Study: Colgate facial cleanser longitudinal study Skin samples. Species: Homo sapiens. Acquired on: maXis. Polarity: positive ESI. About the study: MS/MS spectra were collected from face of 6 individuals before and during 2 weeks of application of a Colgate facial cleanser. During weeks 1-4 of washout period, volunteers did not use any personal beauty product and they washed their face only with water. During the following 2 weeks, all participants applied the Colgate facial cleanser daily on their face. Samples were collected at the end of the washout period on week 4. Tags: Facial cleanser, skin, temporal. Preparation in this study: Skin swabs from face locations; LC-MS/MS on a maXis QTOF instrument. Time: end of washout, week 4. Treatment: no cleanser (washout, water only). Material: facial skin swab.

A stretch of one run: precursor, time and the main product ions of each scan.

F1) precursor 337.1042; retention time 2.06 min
m/z 147.0725 | 426 / 161.0661 | 264 / 165.0487 | 154 / 183.0947 | 367 / 189.0671 | 602 / 228.9695 | 323 / 232.1317 | 389 / 243.0123 | 345 / 243.0864 | 411 / 247.1582 | 338 / 255.1422 | 396 / 261.1255 | 580 / 281.2920 | 132 / 283.1747 | 338 / 287.0984 | 257 / 291.1026 | 668 / 297.2819 | 301 / 319.1109 | 624 / 320.2372 | 169 / 335.0726 | 536 / 335.1368 | 338 / 335.1759 | 999.

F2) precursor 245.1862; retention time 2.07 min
m/z 85.0282 | 385 / 86.0889 | 582 / 132.0217 | 999 / 133.0288 | 464 / 153.0793 | 275 / 169.1228 | 503 / 198.1291 | 378 / 209.1122 | 299 / 211.1459 | 936 / 217.1159 | 315 / 229.1342 | 441.

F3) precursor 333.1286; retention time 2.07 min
m/z 105.0339 | 233 / 120.0796 | 309 / 123.0751 | 233 / 149.0661 | 366 / 151.0793 | 300 / 167.0699 | 262 / 176.1143 | 257 / 187.2100 | 262 / 188.0667 | 652 / 201.1264 | 323 / 205.0408 | 228 / 205.0998 | 485 / 209.0642 | 276 / 215.1400 | 285 / 217.0323 | 252 / 231.0996 | 262 / 231.1745 | 257 / 264.1002 | 304 / 289.1268 | 238 / 308.0512 | 347 / 316.1250 | 271 / 331.2073 | 999.

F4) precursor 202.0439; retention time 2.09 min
m/z 80.0543 | 25 / 132.1008 | 86 / 140.1071 | 39 / 156.0509 | 96 / 158.0818 | 64 / 165.0949 | 88 / 167.0708 | 82 / 175.0410 | 77 / 176.0309 | 83 / 176.0696 | 77 / 177.9486 | 92 / 183.1370 | 60 / 185.0420 | 95 / 202.0407 | 999.

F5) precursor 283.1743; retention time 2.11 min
m/z 110.0662 | 320 / 133.0763 | 999 / 133.0942 | 386 / 139.0396 | 346 / 145.0513 | 659 / 152.0993 | 393 / 156.0677 | 459 / 161.0947 | 326 / 167.1163 | 419 / 175.0401 | 373 / 177.1095 | 919 / 181.9704 | 433 / 189.0620 | 419 / 221.1110 | 586 / 229.1324 | 379 / 239.1267 | 379 / 243.0042 | 313 / 243.0865 | 506 / 249.1241 | 333 / 263.0910 | 306 / 265.1489 | 373 / 267.1266 | 386.

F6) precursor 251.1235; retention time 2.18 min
m/z 119.0811 | 55 / 125.0566 | 43 / 172.1329 | 49 / 177.0067 | 34 / 189.0069 | 65 / 215.1200 | 24 / 217.1012 | 105 / 219.1034 | 47 / 251.1212 | 999.

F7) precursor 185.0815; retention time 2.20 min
m/z 95.0459 | 288 / 98.9677 | 123 / 106.0668 | 226 / 109.0528 | 203 / 121.1030 | 330 / 123.0482 | 481 / 125.0562 | 750 / 126.9646 | 259 / 137.1080 | 316 / 148.0871 | 283 / 153.0532 | 956 / 154.0562 | 999 / 163.1153 | 881 / 167.0574 | 250 / 167.1073 | 273 / 167.1280 | 255 / 169.0460 | 189 / 169.0787 | 330 / 170.0456 | 198 / 181.1250 | 311.

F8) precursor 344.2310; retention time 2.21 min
m/z 89.0564 | 106 / 105.0313 | 74 / 133.0851 | 113 / 153.0513 | 109 / 158.1171 | 61 / 163.0693 | 86 / 164.0840 | 64 / 170.0525 | 54 / 177.1152 | 117 / 181.0443 | 117 / 183.0965 | 64 / 185.0775 | 999 / 214.1128 | 152 / 221.1231 | 55 / 235.1195 | 61 / 248.1321 | 73 / 261.1049 | 71 / 315.0703 | 59 / 325.0852 | 72 / 327.1981 | 871 / 328.1877 | 102 / 329.2047 | 80.

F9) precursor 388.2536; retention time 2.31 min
m/z 89.0554 | 110 / 133.0843 | 144 / 143.0383 | 93 / 147.1214 | 82 / 163.0597 | 117 / 173.0679 | 89 / 177.1055 | 77 / 183.1030 | 81 / 191.0674 | 78 / 203.0696 | 78 / 207.1399 | 438 / 208.1103 | 91 / 225.1491 | 153 / 229.1482 | 99 / 237.1178 | 104 / 239.1490 | 132 / 254.1584 | 80 / 299.1454 | 110 / 312.1827 | 92 / 371.2224 | 999 / 372.2360 | 382 / 388.2523 | 669.

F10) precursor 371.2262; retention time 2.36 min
m/z 103.0368 | 181 / 132.0665 | 103 / 133.0866 | 241 / 135.1036 | 118 / 155.0193 | 100 / 169.1327 | 112 / 177.1086 | 166 / 189.1179 | 98 / 191.0938 | 106 / 202.1422 | 101 / 215.0914 | 109 / 221.0401 | 129 / 221.1324 | 114 / 239.0332 | 100 / 283.1701 | 137 / 287.0799 | 100 / 327.2043 | 118 / 351.1813 | 104 / 355.1576 | 643 / 356.1598 | 143 / 369.1082 | 100 / 371.2232 | 999.

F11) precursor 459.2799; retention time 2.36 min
m/z 89.0603 | 220 / 106.0519 | 249 / 133.0847 | 631 / 144.1016 | 191 / 163.0946 | 242 / 167.0664 | 252 / 177.1105 | 833 / 184.0765 | 252 / 209.1075 | 382 / 213.1517 | 285 / 214.0764 | 307 / 216.1422 | 202 / 217.1373 | 281 / 219.0732 | 227 / 232.1325 | 231 / 238.0730 | 206 / 270.1885 | 213 / 298.1235 | 238 / 309.1319 | 202 / 341.2213 | 252 / 353.2224 | 328 / 459.2770 | 999.

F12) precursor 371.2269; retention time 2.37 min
m/z 87.0419 | 134 / 91.0740 | 88 / 114.0530 | 83 / 133.0844 | 168 / 134.1030 | 98 / 176.0994 | 119 / 177.1068 | 220 / 187.0885 | 92 / 229.1455 | 95 / 233.0931 | 132 / 241.0801 | 88 / 283.1786 | 137 / 284.1684 | 104 / 295.1317 | 105 / 297.1554 | 79 / 310.1595 | 151 / 313.0977 | 79 / 327.2050 | 85 / 355.1634 | 325 / 369.1319 | 141 / 369.2538 | 101 / 371.2229 | 999.

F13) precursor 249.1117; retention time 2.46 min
m/z 117.0926 | 39 / 159.0813 | 74 / 172.0474 | 43 / 173.0565 | 52 / 177.0177 | 32 / 187.0797 | 44 / 188.0792 | 33 / 189.0831 | 74 / 199.0735 | 37 / 204.0844 | 50 / 204.1411 | 49 / 206.0948 | 60 / 213.0264 | 39 / 216.0851 | 29 / 219.0150 | 29 / 230.1239 | 49 / 231.1072 | 41 / 232.0976 | 50 / 233.0702 | 29 / 233.0957 | 27 / 234.0795 | 36 / 249.1092 | 999.

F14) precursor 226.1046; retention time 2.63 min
m/z 97.0899 | 99 / 99.0469 | 70 / 123.1127 | 130 / 127.0746 | 212 / 127.1123 | 112 / 147.1112 | 128 / 150.0970 | 108 / 159.9719 | 101 / 170.0579 | 95 / 173.1353 | 91 / 185.0225 | 163 / 186.0517 | 106 / 191.1412 | 113 / 194.0606 | 90 / 207.1309 | 128 / 207.1492 | 104 / 207.9902 | 137 / 208.1481 | 97 / 209.0835 | 194 / 209.1566 | 384 / 226.1053 | 999.

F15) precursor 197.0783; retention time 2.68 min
m/z 109.0988 | 106 / 119.0799 | 196 / 151.0752 | 123 / 179.1006 | 94 / 190.9860 | 108 / 197.0760 | 999.

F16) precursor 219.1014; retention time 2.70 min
m/z 113.0948 | 34 / 114.1000 | 41 / 131.0536 | 65 / 132.9748 | 54 / 137.0979 | 48 / 141.0612 | 60 / 143.0731 | 71 / 159.0789 | 93 / 169.0728 | 44 / 174.0685 | 103 / 175.0722 | 98 / 183.1434 | 69 / 184.1067 | 36 / 187.0733 | 23 / 189.0851 | 111 / 190.0938 | 50 / 201.0972 | 218 / 202.0990 | 55 / 203.0679 | 23 / 203.0959 | 41 / 219.1040 | 999.

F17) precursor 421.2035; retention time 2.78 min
m/z 85.0977 | 90 / 121.0878 | 72 / 124.0523 | 92 / 139.0521 | 81 / 167.0692 | 227 / 173.0634 | 75 / 179.0725 | 97 / 189.0635 | 72 / 211.0923 | 79 / 219.1042 | 113 / 248.9104 | 72 / 249.1148 | 487 / 250.1181 | 219 / 269.1613 | 75 / 272.1127 | 83 / 273.1813 | 84 / 331.2105 | 91 / 363.1998 | 83 / 371.1517 | 90 / 403.1739 | 75 / 405.1807 | 83 / 421.2045 | 999.

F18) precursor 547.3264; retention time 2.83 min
m/z 89.0589 | 199 / 133.0843 | 507 / 171.0760 | 65 / 177.1100 | 385 / 192.0940 | 124 / 199.0550 | 85 / 219.1201 | 107 / 221.1409 | 65 / 222.1464 | 84 / 238.1134 | 67 / 283.1840 | 91 / 289.1375 | 128 / 293.1346 | 88 / 327.2053 | 99 / 335.0465 | 66 / 396.0426 | 72 / 491.2092 | 80 / 497.1492 | 70 / 526.9842 | 74 / 531.2631 | 117 / 545.1867 | 107 / 547.3261 | 999.

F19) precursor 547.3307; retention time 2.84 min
m/z 87.0490 | 110 / 89.0579 | 223 / 103.0340 | 132 / 103.0748 | 162 / 133.0856 | 409 / 147.0667 | 108 / 157.1142 | 143 / 177.1084 | 464 / 178.1206 | 119 / 182.1390 | 99 / 221.1343 | 379 / 239.1440 | 105 / 249.1119 | 134 / 265.1598 | 144 / 279.1425 | 115 / 307.1499 | 197 / 309.1917 | 175 / 327.1948 | 253 / 337.1154 | 200 / 503.2772 | 135 / 531.2570 | 142 / 547.3279 | 999.

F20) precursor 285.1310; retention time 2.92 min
m/z 123.1183 | 775 / 125.0968 | 469 / 139.1156 | 479 / 143.0882 | 652 / 143.1091 | 581 / 175.0832 | 856 / 181.1604 | 846 / 210.9759 | 805 / 213.0725 | 734 / 215.0628 | 479 / 224.0779 | 693 / 243.2524 | 428 / 250.1414 | 510 / 250.1640 | 449 / 251.0847 | 459 / 251.1334 | 571 / 261.2416 | 581 / 263.0326 | 642 / 267.1337 | 999 / 269.2219 | 540 / 272.0999 | 561 / 277.0395 | 601.

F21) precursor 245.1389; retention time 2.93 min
m/z 95.0852 | 367 / 107.0926 | 791 / 125.0958 | 539 / 149.9082 | 129 / 168.1147 | 345 / 183.1441 | 481 / 185.0855 | 359 / 189.1218 | 999 / 191.1463 | 481 / 193.1182 | 675 / 208.1314 | 402 / 211.1382 | 223 / 220.2308 | 129 / 227.1302 | 496 / 228.1353 | 474.

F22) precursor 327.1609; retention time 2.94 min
m/z 109.0691 | 196 / 137.0590 | 851 / 142.1053 | 179 / 145.0633 | 383 / 151.0789 | 219 / 163.0765 | 562 / 164.0816 | 179 / 167.1082 | 182 / 181.0538 | 318 / 212.0871 | 196 / 267.1194 | 187 / 280.1101 | 236 / 285.2815 | 244 / 291.2036 | 187 / 293.2095 | 343 / 295.1333 | 763 / 305.1748 | 190 / 309.2108 | 201 / 311.2204 | 179 / 325.1707 | 500 / 325.1997 | 755 / 327.1655 | 999.

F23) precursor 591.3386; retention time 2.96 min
m/z 87.0379 | 389 / 123.0671 | 192 / 131.0624 | 371 / 133.0818 | 989 / 167.0610 | 205 / 177.1048 | 999 / 178.1193 | 233 / 221.1347 | 557 / 222.1230 | 207 / 265.1702 | 401 / 267.1483 | 192 / 267.1854 | 240 / 283.1620 | 297 / 295.1653 | 213 / 321.1434 | 180 / 327.1801 | 286 / 327.2036 | 319 / 353.1708 | 211 / 371.2043 | 295 / 445.1519 | 197 / 445.1967 | 430 / 503.2441 | 184.

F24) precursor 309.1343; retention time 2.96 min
m/z 90.0553 | 323 / 121.0322 | 250 / 125.0615 | 232 / 127.0297 | 217 / 137.0617 | 268 / 139.0491 | 999 / 169.1077 | 246 / 170.1239 | 364 / 173.9646 | 301 / 175.0587 | 268 / 184.0811 | 250 / 237.0215 | 220 / 265.1316 | 235 / 272.1681 | 298 / 273.1490 | 217 / 290.1590 | 224 / 291.1386 | 948 / 291.1916 | 536 / 303.1313 | 250 / 307.0923 | 485 / 307.1357 | 529 / 307.1852 | 845.

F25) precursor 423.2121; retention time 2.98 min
m/z 152.0689 | 80 / 163.0633 | 72 / 167.0614 | 999 / 168.0712 | 74 / 177.1039 | 69 / 179.0755 | 69 / 193.0790 | 172 / 205.0797 | 69 / 219.0870 | 123 / 233.1315 | 66 / 251.1008 | 100 / 251.1310 | 75 / 355.1292 | 211 / 355.1621 | 205 / 356.1295 | 94 / 387.1500 | 167 / 387.1812 | 168 / 389.2029 | 66 / 405.1622 | 201 / 405.1957 | 370 / 405.2444 | 79 / 406.1824 | 86.

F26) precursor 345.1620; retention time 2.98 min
m/z 99.0467 | 145 / 133.0580 | 143 / 137.0495 | 999 / 145.0639 | 308 / 151.0812 | 159 / 163.0641 | 926 / 172.0658 | 251 / 181.0412 | 308 / 181.0636 | 249 / 182.0421 | 151 / 183.0504 | 263 / 189.0852 | 151 / 199.0567 | 173 / 209.1400 | 273 / 235.1060 | 149 / 242.0681 | 179 / 271.0517 | 145 / 291.2285 | 179 / 295.1462 | 159 / 327.1371 | 732 / 327.1812 | 200 / 328.1500 | 188.

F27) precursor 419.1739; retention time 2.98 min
m/z 167.0642 | 475 / 173.0531 | 398 / 174.0552 | 117 / 187.0698 | 125 / 190.0538 | 273 / 203.0620 | 112 / 204.0624 | 106 / 205.0761 | 999 / 206.0741 | 126 / 217.0748 | 524 / 218.0800 | 120 / 235.0855 | 326 / 265.0917 | 710 / 266.0972 | 126 / 308.0970 | 113 / 315.0690 | 137 / 330.0901 | 350 / 331.1026 | 159 / 340.1150 | 106 / 383.1522 | 185 / 401.1449 | 428 / 402.1376 | 151.

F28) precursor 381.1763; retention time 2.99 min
m/z 109.0646 | 237 / 116.0482 | 212 / 118.0954 | 251 / 143.0375 | 240 / 157.1205 | 251 / 159.0771 | 272 / 175.0976 | 205 / 181.0524 | 219 / 200.1543 | 208 / 215.1278 | 205 / 223.0821 | 198 / 234.0794 | 230 / 259.0554 | 307 / 261.1266 | 212 / 290.1392 | 205 / 323.1295 | 201 / 333.1548 | 212 / 345.1249 | 321 / 347.1461 | 290 / 363.1456 | 999 / 364.1505 | 417 / 379.1725 | 682.

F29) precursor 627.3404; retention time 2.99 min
m/z 139.0282 | 281 / 267.1466 | 285 / 268.1500 | 288 / 283.1006 | 237 / 285.1234 | 278 / 301.1274 | 244 / 315.1102 | 240 / 317.0508 | 275 / 323.8459 | 319 / 337.1097 | 264 / 363.1744 | 244 / 365.1104 | 244 / 365.1468 | 347 / 365.1725 | 515 / 367.1969 | 896 / 368.2199 | 247 / 369.2220 | 309 / 384.1912 | 247 / 396.1186 | 295 / 569.3079 | 999 / 570.3154 | 364 / 571.3142 | 357.

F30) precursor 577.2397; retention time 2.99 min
m/z 223.0921 | 381 / 225.1063 | 455 / 231.0927 | 376 / 267.1563 | 890 / 275.1142 | 331 / 276.8716 | 425 / 293.1269 | 583 / 294.1375 | 366 / 309.1366 | 396 / 315.0706 | 410 / 319.0910 | 440 / 321.1554 | 396 / 325.0724 | 341 / 335.1736 | 400 / 339.0820 | 386 / 359.1772 | 430 / 378.1098 | 386 / 435.1208 | 371 / 445.1810 | 999 / 446.1770 | 460 / 508.2077 | 366 / 575.1906 | 786.
